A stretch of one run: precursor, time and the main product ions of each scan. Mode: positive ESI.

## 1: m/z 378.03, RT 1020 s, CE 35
309.98   999

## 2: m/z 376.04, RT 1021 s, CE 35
307.96   999

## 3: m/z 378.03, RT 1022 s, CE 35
309.97   999

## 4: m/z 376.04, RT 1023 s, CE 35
307.94   999

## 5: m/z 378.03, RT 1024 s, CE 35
309.95   999

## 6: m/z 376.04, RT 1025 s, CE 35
307.97   999

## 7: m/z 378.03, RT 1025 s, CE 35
309.96   999

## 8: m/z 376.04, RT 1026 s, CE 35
307.95   999

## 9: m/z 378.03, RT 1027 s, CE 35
309.92   999

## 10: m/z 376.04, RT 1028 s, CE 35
307.99   999

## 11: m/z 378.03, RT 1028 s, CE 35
309.98   999

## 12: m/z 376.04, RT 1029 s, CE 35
307.96   999

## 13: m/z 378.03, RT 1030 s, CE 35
309.97   999

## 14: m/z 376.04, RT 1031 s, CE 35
307.97   999

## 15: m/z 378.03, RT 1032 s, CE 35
309.97   999

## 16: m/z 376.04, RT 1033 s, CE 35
307.98   999

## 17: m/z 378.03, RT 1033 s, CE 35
309.95   999

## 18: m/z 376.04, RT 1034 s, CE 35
307.98   999

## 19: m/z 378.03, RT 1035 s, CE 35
309.99   999

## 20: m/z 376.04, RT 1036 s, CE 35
307.98   999

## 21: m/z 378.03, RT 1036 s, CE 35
309.97   999

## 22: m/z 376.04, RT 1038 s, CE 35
307.96   999

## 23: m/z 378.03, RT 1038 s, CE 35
310.00   999

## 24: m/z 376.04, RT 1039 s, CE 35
307.95   999

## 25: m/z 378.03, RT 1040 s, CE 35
309.94   999

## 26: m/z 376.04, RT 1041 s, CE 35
307.97   999

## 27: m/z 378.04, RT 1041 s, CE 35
309.97   999

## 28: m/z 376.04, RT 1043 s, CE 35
307.96   999

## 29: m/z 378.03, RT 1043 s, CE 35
309.96   999

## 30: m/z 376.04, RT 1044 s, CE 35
307.99   999

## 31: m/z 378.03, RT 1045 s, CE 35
310.00   999

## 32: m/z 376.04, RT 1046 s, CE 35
307.96   999

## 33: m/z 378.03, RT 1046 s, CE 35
309.95   999

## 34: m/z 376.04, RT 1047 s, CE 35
307.96   999

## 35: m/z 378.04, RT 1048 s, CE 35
309.99   999

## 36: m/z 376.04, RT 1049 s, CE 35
307.95   999

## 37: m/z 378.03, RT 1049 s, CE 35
309.98   999

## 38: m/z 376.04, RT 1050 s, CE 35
307.95   999

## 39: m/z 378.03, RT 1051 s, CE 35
309.95   999

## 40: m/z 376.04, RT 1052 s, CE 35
307.99   999

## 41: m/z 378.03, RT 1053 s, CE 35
309.96   999

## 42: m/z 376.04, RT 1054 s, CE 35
307.96   999

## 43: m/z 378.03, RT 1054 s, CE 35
310.01   999

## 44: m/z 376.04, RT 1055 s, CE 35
307.99   999

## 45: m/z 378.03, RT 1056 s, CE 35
309.95   999

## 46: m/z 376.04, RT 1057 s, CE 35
307.97   999

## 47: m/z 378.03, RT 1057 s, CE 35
309.94   999

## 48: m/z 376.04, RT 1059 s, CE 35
307.98   999

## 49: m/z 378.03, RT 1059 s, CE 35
309.97   999

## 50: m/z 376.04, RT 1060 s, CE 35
307.99   999

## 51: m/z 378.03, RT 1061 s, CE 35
309.98   999

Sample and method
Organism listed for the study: Hevea brasiliensis
Mass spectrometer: LTQ-FT (Thermo Fisher Scientific)
Sample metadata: organism: Hevea brasiliensis; isolate: KDRI2022_MSR1_SSP002; tissue: leaf
Data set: Hevea brasiliensis leaf metabolite analysis
